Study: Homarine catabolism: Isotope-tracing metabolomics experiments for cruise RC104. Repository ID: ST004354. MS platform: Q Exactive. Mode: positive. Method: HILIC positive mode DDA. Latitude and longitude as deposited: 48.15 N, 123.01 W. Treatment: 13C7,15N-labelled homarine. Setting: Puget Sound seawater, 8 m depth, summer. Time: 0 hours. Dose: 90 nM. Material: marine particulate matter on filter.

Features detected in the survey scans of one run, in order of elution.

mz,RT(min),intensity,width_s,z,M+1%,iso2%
511.8949,14.73,4.8e4,26,-,-,-
421.9015,14.73,3.3e4,35,-,-,-
585.8616,14.73,2.7e4,17,-,-,-
597.9581,14.73,2.3e4,19,-,-,-
395.9510,14.73,2.3e4,17,-,-,-
683.8292,14.73,1.9e4,20,-,-,-
222.9868,14.73,1.8e4,26,-,-,-
239.0180,14.73,1.8e4,26,-,-,-
133.0376,14.73,1.6e4,16,-,-,-
398.9097,14.73,1.2e4,11,-,-,-
450.8874,14.73,1.0e4,24,-,-,-
293.9451,14.73,9.0e3,20,-,-,-
304.9952,14.73,8.9e3,19,-,-,-
422.8978,14.76,4.2e4,35,-,-,-
161.0589,14.76,4.1e4,17,-,-,-
510.8458,14.76,2.8e4,31,-,-,-
279.9607,14.76,2.5e4,17,-,-,-
713.8866,14.76,1.6e4,19,-,-,-
392.2871,14.76,1.3e4,92,-,-,-
251.9153,14.76,1.2e4,24,-,-,-
813.9034,14.76,1.2e4,19,-,-,-
197.9916,14.76,8.8e3,8,-,-,-
396.9134,14.78,4.0e4,37,-,-,-
94.5441,14.78,3.7e4,30,-,-,-
385.9346,14.78,2.6e4,41,-,-,-
195.9586,14.78,1.8e4,31,-,-,-
347.9838,14.78,1.3e4,9,-,-,-
104.0494,14.78,1.3e4,19,-,-,-
493.9565,14.78,1.2e4,28,-,-,-
497.8654,14.78,1.1e4,27,-,-,-
701.8550,14.78,1.0e4,19,-,-,-
132.6317,14.78,9.1e3,16,-,-,-
495.8690,14.80,3.0e4,34,-,-,-
400.9115,14.80,2.4e4,39,-,-,-
245.0203,14.80,2.1e4,35,-,-,-
105.0448,14.80,1.5e4,9,-,-,-
472.8774,14.80,1.5e4,37,-,-,-
223.0500,14.80,1.0e4,84,-,-,-
381.9706,14.80,1.0e4,31,-,-,-
162.9713,14.80,9.1e3,26,-,-,-
95.0487,14.80,7.9e3,18,-,-,-
363.9599,14.82,3.8e4,39,1,32,-
205.0010,14.82,3.6e4,33,-,-,-
700.8695,14.82,1.4e4,34,-,-,-
91.0547,14.82,1.3e4,53,-,-,-
222.9674,14.82,1.2e4,30,-,-,-
112.0997,14.82,9.1e3,46,-,-,-
133.0634,14.82,8.5e3,11,-,-,-
174.9963,14.82,8.4e3,16,-,-,-
386.9310,14.84,3.7e4,39,-,-,-
83.5364,14.84,2.3e4,20,-,-,-
322.9336,14.84,1.5e4,34,-,-,-
587.8587,14.84,1.4e4,28,-,-,-
243.9777,14.84,1.2e4,22,-,-,-
97.0400,14.84,7.5e3,20,-,-,-
215.0888,14.86,4.3e4,9,-,-,-
379.9375,14.86,2.0e4,42,-,-,-
256.2632,14.86,1.3e4,49,-,-,-
116.0708,14.86,9.9e3,8,-,-,-
95.0859,14.86,9.1e3,34,-,-,-
158.1538,14.86,7.5e3,37,-,-,-
177.9480,14.89,3.3e4,33,-,-,-
286.0009,14.89,2.6e4,39,-,-,-
266.9765,14.89,1.6e4,34,-,-,-
160.0227,14.89,1.2e4,106,-,-,-
242.9769,14.91,4.6e4,52,-,-,-
299.9808,14.91,4.2e4,51,-,-,-
281.9196,14.91,1.7e4,42,-,-,-
115.0949,14.91,1.0e4,40,-,-,-
159.0614,14.91,8.6e3,18,-,-,-
240.9564,14.93,1.4e4,35,-,-,-
274.2737,14.93,1.1e4,25,-,-,-
198.1277,14.93,9.2e3,19,-,-,-
313.1431,14.96,1.1e4,8,-,-,-
125.0470,14.96,9.2e3,8,-,-,-
258.9544,14.98,3.5e4,35,-,-,-
364.9445,14.98,2.1e4,34,-,-,-
105.0447,14.98,1.5e4,8,-,-,-
356.0754,14.98,1.5e4,21,-,-,-
98.9845,14.98,9.7e3,18,-,-,-
404.9867,14.98,9.4e3,12,-,-,-
127.0173,14.98,9.3e3,66,-,-,-
165.1466,14.98,8.4e3,23,-,-,-
123.0315,15.00,4.0e4,18,-,-,-
189.0903,15.00,2.9e4,8,-,-,-
349.9677,15.00,2.9e4,31,-,-,-
270.1479,15.00,2.8e4,7,-,-,-
164.0534,15.00,2.0e4,16,-,-,-
260.9874,15.00,1.8e4,49,-,-,-
286.9666,15.00,1.4e4,33,-,-,-
165.0508,15.00,1.3e4,56,-,-,-
172.1160,15.00,1.2e4,42,-,-,-
257.1527,15.00,1.2e4,6,-,-,-
304.2479,15.00,1.2e4,45,-,-,-
219.0472,15.00,9.8e3,53,-,-,-
105.0743,15.00,9.0e3,17,-,-,-
103.5510,15.00,8.5e3,9,-,-,-
301.9784,15.00,7.8e3,11,-,-,-
302.9441,15.00,7.6e3,14,-,-,-
123.0489,15.03,4.6e4,36,-,-,-
284.1965,15.03,2.8e4,63,-,-,-
215.0889,15.03,2.4e4,12,-,-,-
319.1140,15.03,1.3e4,35,-,-,-
352.2591,15.03,1.1e4,49,-,-,-
99.9709,15.03,1.1e4,11,-,-,-
162.1276,15.03,9.4e3,47,-,-,-
153.0506,15.03,8.1e3,11,-,-,-
147.0077,15.03,7.5e3,27,-,-,-
74.1011,15.03,7.2e3,19,-,-,-
350.9644,15.05,2.6e4,52,-,-,-
304.9771,15.05,1.9e4,49,-,-,-
343.9707,15.05,1.1e4,42,-,-,-
141.0064,15.07,1.8e4,62,-,-,-
226.0340,15.07,1.1e4,70,-,-,-
406.9157,15.07,9.7e3,25,-,-,-
516.8502,15.07,9.6e3,19,-,-,-
522.8991,15.07,9.6e3,12,-,-,-
450.9471,15.09,1.7e4,17,-,-,-
442.8828,15.09,1.2e4,14,-,-,-
469.9048,15.09,1.0e4,10,-,-,-
484.8808,15.09,9.9e3,7,-,-,-
468.9037,15.11,2.0e4,20,-,-,-
115.0601,15.11,1.5e4,23,-,-,-
81.5211,15.11,1.3e4,90,-,-,-
470.9010,15.11,1.1e4,12,-,-,-
186.9608,15.11,9.0e3,18,-,-,-
384.4024,15.11,7.9e3,29,-,-,-
123.0149,15.14,1.2e4,23,-,-,-
223.9449,15.14,1.0e4,54,-,-,-
161.0500,15.14,7.7e3,17,-,-,-
282.9693,15.16,3.6e4,44,-,-,-
195.0250,15.16,2.8e4,23,-,-,-
473.9633,15.16,2.3e4,35,-,-,-
241.9428,15.16,1.8e4,23,-,-,-
164.0799,15.16,1.7e4,17,-,-,-
183.1603,15.16,7.5e3,18,-,-,-
101.0349,15.16,7.2e3,25,-,-,-
448.9142,15.16,7.0e3,11,-,-,-
340.9598,15.19,1.0e4,26,-,-,-
178.0824,15.19,9.5e3,22,-,-,-
475.9607,15.19,9.0e3,19,-,-,-
152.0359,15.19,7.9e3,14,-,-,-
215.0887,15.21,1.7e4,29,-,-,-
123.0655,15.21,1.4e4,87,-,-,-
88.1126,15.21,1.2e4,43,-,-,-
142.1226,15.21,1.1e4,15,-,-,-
354.9773,15.21,9.6e3,29,-,-,-
176.0254,15.21,9.3e3,18,-,-,-
578.9066,15.21,9.2e3,41,-,-,-
474.9645,15.23,1.2e4,27,-,-,-
113.0712,15.23,1.1e4,19,-,-,-
283.9700,15.23,1.0e4,48,-,-,-
163.5244,15.23,9.2e3,20,-,-,-
97.0845,15.23,9.2e3,38,-,-,-
158.1539,15.23,9.1e3,54,-,-,-
290.2686,15.23,9.0e3,9,-,-,-
183.0349,15.23,8.9e3,17,-,-,-
122.6880,15.25,1.7e4,23,-,-,-
123.3941,15.25,1.7e4,16,-,-,-
137.0559,15.25,1.3e4,34,-,-,-
123.0156,15.25,1.2e4,9,-,-,-
257.9203,15.25,9.7e3,16,-,-,-
117.0661,15.25,8.1e3,18,-,-,-
107.0607,15.25,7.0e3,12,-,-,-
123.0315,15.28,4.4e4,11,-,-,-
133.0634,15.28,7.0e3,16,-,-,-
341.9938,15.29,1.7e4,38,-,-,-
284.9667,15.29,9.2e3,68,-,-,-
432.9364,15.29,8.1e3,15,-,-,-
142.0480,15.32,1.7e4,20,-,-,-
357.9713,15.32,1.4e4,19,-,-,-
123.0661,15.32,9.6e3,15,-,-,-
240.0141,15.32,8.9e3,24,-,-,-
159.9747,15.32,8.1e3,10,-,-,-
150.0267,15.32,7.0e3,12,-,-,-
165.1466,15.34,7.7e3,7,-,-,-
118.1227,15.34,7.1e3,16,-,-,-
301.9860,15.36,2.2e4,21,-,-,-
138.0661,15.36,7.0e3,10,-,-,-
145.9853,15.36,7.0e3,10,-,-,-
89.0602,15.39,1.2e4,19,-,-,-
192.0616,15.39,9.5e3,44,-,-,-
96.0448,15.39,8.5e3,24,-,-,-
228.0188,15.39,7.7e3,19,-,-,-
237.0007,15.39,7.2e3,24,-,-,-
358.2008,15.41,9.0e3,40,-,-,-
257.9203,15.41,9.0e3,24,-,-,-
662.8763,15.41,8.7e3,17,-,-,-
179.0636,15.41,8.7e3,39,-,-,-
99.0557,15.41,8.4e3,41,-,-,-
88.0888,15.41,7.1e3,22,-,-,-
161.0960,15.44,2.0e4,207,-,-,-
298.9468,15.44,1.1e4,27,-,-,-
281.9353,15.44,9.0e3,55,-,-,-
329.9638,15.44,9.0e3,20,-,-,-
144.0309,15.44,8.5e3,51,-,-,-
186.9608,15.44,8.2e3,60,-,-,-
168.0253,15.44,7.1e3,25,-,-,-
123.0151,15.48,1.2e4,14,-,-,-
119.0358,15.48,9.7e3,53,-,-,-
